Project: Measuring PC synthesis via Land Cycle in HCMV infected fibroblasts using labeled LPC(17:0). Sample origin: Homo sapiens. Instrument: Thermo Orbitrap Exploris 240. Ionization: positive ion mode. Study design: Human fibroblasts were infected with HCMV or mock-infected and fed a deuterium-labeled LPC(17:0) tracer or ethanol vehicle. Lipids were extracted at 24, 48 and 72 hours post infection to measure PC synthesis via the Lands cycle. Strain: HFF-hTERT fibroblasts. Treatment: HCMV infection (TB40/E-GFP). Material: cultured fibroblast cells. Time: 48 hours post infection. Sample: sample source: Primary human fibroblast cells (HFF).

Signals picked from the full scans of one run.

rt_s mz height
479 218.0427 2.7e4
480 1220.3459 3.7e4
480 836.2390 3.2e4
480 683.3192 2.6e4
481 756.6352 3.1e4
481 402.2084 2.7e4
482 506.4206 3.6e4
482 219.0390 2.8e4
485 599.5032 5.4e4
485 577.5194 4.2e4
485 217.1070 2.6e4
485 313.2738 2.6e4
485 842.6511 2.5e4
486 634.5767 3.9e4
486 258.2701 2.9e4
486 696.6502 2.9e4
486 470.3687 2.8e4
486 356.9094 2.6e4
486 471.4046 2.5e4
486 627.2348 2.9e4
486 339.1545 2.5e4
487 518.4495 2.6e4
487 712.6453 2.5e4
489 529.4139 2.6e4
489 429.1454 3.6e4
489 445.1200 2.4e4
490 809.5908 2.9e4
491 506.3478 2.8e4
491 551.3556 3.6e4
492 512.2639 4.8e4
492 424.8968 3.6e4
492 407.1636 3.2e4
493 782.6504 5.7e4
493 718.5318 5.4e4
493 282.2792 4.1e4
493 415.2115 3.9e4
493 543.4295 2.7e4
493 380.3524 5.7e4
493 514.3950 5.7e4
493 225.0429 4.6e4
493 526.4316 3.8e4
493 772.2732 3.3e4
493 394.1781 2.6e4
494 638.6563 6.1e4
494 429.0887 5.5e4
494 439.4619 5.0e4
494 559.4934 4.9e4
494 907.2600 4.7e4
494 614.1804 4.4e4
494 352.3059 4.0e4
494 482.4050 4.0e4
494 394.3469 3.9e4
494 617.4663 3.6e4
494 722.6663 6.2e4
494 399.3663 5.9e4
494 310.3105 4.8e4
494 286.3014 4.0e4
495 426.3428 2.8e4
495 462.2657 2.6e4
496 313.2738 3.4e4
496 470.3686 3.2e4
496 565.4346 3.2e4
496 575.5037 6.2e4
496 694.6348 5.3e4
496 695.6386 4.5e4
496 488.3369 3.2e4
496 720.4110 2.9e4
497 420.3448 3.6e4
497 226.9515 2.8e4
497 438.3790 2.6e4
498 575.5509 4.9e4
498 772.6295 3.6e4
498 1294.3635 3.4e4
498 486.3019 2.9e4
498 685.4778 2.5e4
499 808.6654 4.4e4
499 792.6295 3.8e4
499 694.5380 5.3e4
499 800.6613 3.8e4
499 360.3239 3.4e4
501 429.2402 2.6e4
502 780.6350 5.1e4
502 506.3477 2.5e4
503 236.1726 3.1e4
503 579.4018 3.0e4
503 417.1441 2.5e4
503 596.5974 5.1e4
503 573.4401 3.7e4
504 1009.7681 5.4e4
504 680.5224 3.4e4
504 382.3160 3.4e4
504 823.4535 6.0e4
504 681.4614 4.5e4
504 755.4660 4.3e4
504 280.1624 3.9e4
504 415.2724 3.5e4
504 541.4473 3.0e4
504 454.2278 2.9e4
504 540.4473 2.5e4
505 749.4483 4.5e4
505 820.6665 4.1e4
505 793.5965 2.9e4
505 646.4738 2.7e4
506 601.4866 5.0e4
506 288.2898 2.9e4
506 212.2009 5.6e4
506 312.3261 4.1e4
506 371.3065 3.8e4
506 579.4017 3.2e4
506 678.3638 3.0e4
507 349.2950 4.7e4
507 506.4208 4.4e4
507 565.4349 3.8e4
507 666.6868 3.5e4
507 231.0061 3.4e4
507 302.3054 3.2e4
507 740.6395 3.2e4
508 872.7346 5.5e4
508 672.5775 4.7e4
508 811.6061 4.6e4
508 845.6694 4.0e4
508 342.2720 2.7e4
509 313.2738 4.4e4
509 538.5386 3.3e4
509 602.4885 2.9e4
510 586.5398 4.8e4
510 836.2379 2.9e4
510 670.6349 6.1e4
510 341.3051 4.2e4
510 789.6438 3.3e4
510 509.4566 2.9e4
510 736.5434 2.4e4
511 200.2009 2.9e4
511 721.6817 3.4e4
512 756.6355 4.5e4
512 706.6454 3.0e4
512 761.5902 3.0e4
512 350.8924 2.5e4
513 381.3558 4.1e4
513 685.4781 3.1e4
513 699.6708 2.6e4
513 613.5151 2.5e4
514 217.1070 2.4e4
515 1370.3832 2.5e4
515 447.1561 3.3e4
515 438.2754 2.6e4
516 876.7641 2.8e4
516 530.4229 2.4e4
517 766.6538 4.8e4
517 420.2187 3.5e4
517 822.6812 3.2e4
518 617.4669 2.4e4
518 784.6651 2.8e4
518 327.0780 2.4e4
520 668.5826 3.8e4
521 866.7442 3.5e4
521 541.4469 2.5e4
521 848.7338 2.5e4
521 261.1485 2.5e4
522 615.5798 3.1e4
522 652.6715 2.5e4
522 429.2403 2.4e4
523 680.7030 4.7e4
523 339.2894 2.9e4
524 506.3477 2.7e4
524 702.3999 2.4e4
525 349.2591 2.5e4
525 800.6614 4.9e4
525 892.7603 4.4e4
525 874.7496 2.7e4
525 473.1522 2.4e4
525 813.6222 2.4e4
526 846.6825 5.8e4
526 773.2750 2.6e4
527 632.5974 5.4e4
527 276.1957 2.7e4
527 585.4833 2.5e4
528 791.6591 4.1e4
528 593.4661 3.3e4
528 723.5310 2.4e4
529 396.2287 2.5e4
530 602.4889 2.4e4
532 732.7345 3.1e4
532 661.4927 2.5e4
533 828.6934 2.7e4
534 705.4809 3.9e4
534 573.4919 2.9e4
534 740.6402 2.7e4
535 724.6451 5.3e4
535 777.4799 3.6e4
535 227.0222 4.2e4
535 532.4478 4.1e4
535 732.5004 3.6e4
535 482.4052 3.3e4
535 607.4339 3.1e4
535 470.2230 2.8e4
535 226.9515 2.8e4
535 327.0780 2.7e4
535 556.4419 2.6e4
535 349.2949 2.6e4
535 424.8969 2.5e4
535 473.1524 2.5e4
536 829.6524 2.5e4
537 309.2061 2.8e4
537 630.5577 2.7e4
537 382.3164 2.7e4
537 596.3586 2.5e4
537 723.5308 2.4e4
537 486.3023 3.3e4
537 798.6818 3.0e4
537 684.5906 2.6e4
538 313.2737 3.5e4
538 666.5724 3.4e4
538 429.2402 3.2e4
538 909.2577 2.6e4
539 679.4306 6.2e4
539 402.2083 2.9e4
539 766.6552 6.1e4
539 780.5516 4.9e4
539 784.6670 4.2e4
539 822.6825 3.1e4
539 602.4886 2.4e4
540 394.3467 2.9e4
540 666.6874 2.8e4
540 233.0546 2.4e4
542 785.6702 2.5e4
542 438.3788 2.9e4
542 436.2332 2.4e4
543 228.2322 4.5e4
543 538.5385 2.9e4
544 743.5415 3.4e4
544 640.5882 3.4e4
544 330.3367 2.9e4
544 631.4823 2.7e4
544 691.5276 5.9e4
544 876.7650 4.9e4
544 850.7495 4.3e4
544 653.5714 3.5e4
544 824.6972 3.5e4
544 673.5385 3.3e4
544 810.6825 3.3e4
544 642.3429 3.3e4
544 862.7500 2.8e4
544 658.5888 2.6e4
544 449.1546 2.4e4
545 848.6976 3.3e4
545 724.6814 3.0e4
545 797.6269 2.8e4
545 605.5504 3.4e4
546 772.2743 3.9e4
546 443.2311 2.6e4
547 526.4312 3.4e4
547 613.5153 3.0e4
547 618.5459 2.9e4
547 769.6745 2.6e4
547 617.5449 2.4e4
548 726.6970 5.2e4
549 642.6035 3.9e4
549 689.1997 2.8e4
552 390.2276 2.5e4
552 828.6929 5.8e4
552 912.7864 2.7e4
553 732.7341 6.2e4
553 327.0782 2.5e4
554 780.7077 3.1e4
554 506.3478 2.7e4
554 631.4162 2.6e4
554 341.1748 2.4e4
558 763.2182 2.4e4
559 769.6747 3.2e4
562 465.3768 3.3e4
562 449.2729 3.0e4
562 783.7267 2.4e4
562 220.9346 2.6e4
563 415.2727 2.6e4
563 217.1071 2.5e4
564 752.6763 5.8e4
564 485.3879 4.1e4
564 353.2663 3.1e4
564 794.6867 3.0e4
564 636.5928 3.0e4
564 236.1726 3.0e4
564 472.4361 3.0e4
564 630.5581 2.7e4
564 371.3066 2.4e4
564 684.5905 3.1e4
564 579.2717 2.9e4
564 424.8970 2.9e4
564 596.3583 2.6e4
565 733.5115 2.6e4
566 714.6517 6.0e4
566 620.5613 4.6e4
566 579.4024 2.8e4
566 359.0285 2.6e4
566 498.3852 2.5e4
567 690.5003 2.4e4
568 341.1747 2.6e4
569 399.3377 3.0e4
570 689.1992 2.9e4
571 495.2720 2.5e4
573 701.5696 2.8e4
573 512.3371 2.4e4
573 780.7080 5.7e4
573 929.7636 3.3e4
573 364.1602 2.4e4
574 349.2589 2.5e4
575 928.7602 3.8e4
575 249.1849 2.6e4
575 544.4571 2.4e4
576 661.4927 3.0e4
576 430.9138 2.6e4
577 465.3767 2.9e4
578 719.5591 4.1e4
578 771.5723 2.8e4
578 607.4339 3.1e4
578 339.1544 2.4e4
579 538.4912 2.8e4
579 540.4472 2.7e4
579 537.4876 4.8e4
579 725.6416 3.3e4
579 455.1677 2.7e4
579 438.3788 2.6e4
580 856.7237 3.9e4
581 278.8932 2.5e4
581 226.9516 2.4e4
581 904.7600 2.8e4
582 699.5944 3.4e4
582 276.1958 3.1e4
582 631.4824 2.8e4
584 673.6079 2.5e4
585 660.5931 3.0e4
585 339.1546 2.6e4
586 439.1892 2.4e4
587 622.5766 3.8e4
587 914.7807 3.5e4
587 472.4361 2.8e4
587 420.2469 2.6e4
588 429.2400 2.7e4
588 763.7289 3.3e4
588 359.0284 2.6e4
588 697.6120 2.5e4
589 480.3225 2.6e4
590 666.5723 3.3e4
590 645.5762 2.5e4
591 744.7083 4.5e4
591 930.7751 3.7e4
591 701.2539 4.2e4
591 836.2382 3.8e4
591 689.1998 3.4e4
591 281.0511 3.3e4
591 607.4338 3.2e4
591 565.4345 2.9e4
591 763.2183 2.4e4
592 482.4285 5.5e4
592 780.7078 5.1e4
592 445.1197 3.7e4
592 681.6024 3.1e4
592 509.2122 2.8e4
593 771.5724 5.4e4
593 360.2076 2.6e4
593 396.2286 2.8e4
593 424.1776 2.5e4
594 687.6761 4.3e4
595 424.8969 2.5e4
595 443.2310 3.0e4
596 446.2901 2.9e4
596 472.4362 2.7e4
596 773.2748 2.4e4
596 544.4570 2.4e4
596 661.6170 5.6e4
596 669.4407 3.5e4
598 665.5694 6.0e4
598 218.0427 2.4e4
598 449.1543 2.4e4
599 438.2756 2.9e4
599 760.6453 2.9e4
599 906.7754 2.7e4
599 540.4470 2.6e4
599 390.2276 2.6e4
599 473.1524 2.5e4
600 916.7958 2.6e4
600 630.5578 2.7e4
601 808.7389 6.1e4
602 724.6457 5.6e4
602 932.7904 3.6e4
602 410.1656 2.6e4
603 429.2402 2.6e4
603 745.7112 2.4e4
605 217.1070 2.7e4
607 614.1805 3.0e4
608 788.7963 3.5e4
609 537.4876 4.3e4
611 729.6709 2.7e4
612 378.2183 2.5e4
614 836.2376 2.7e4
618 762.6600 3.0e4
618 675.5083 2.5e4
618 436.2332 2.4e4
619 413.1931 2.8e4
619 465.3768 2.8e4
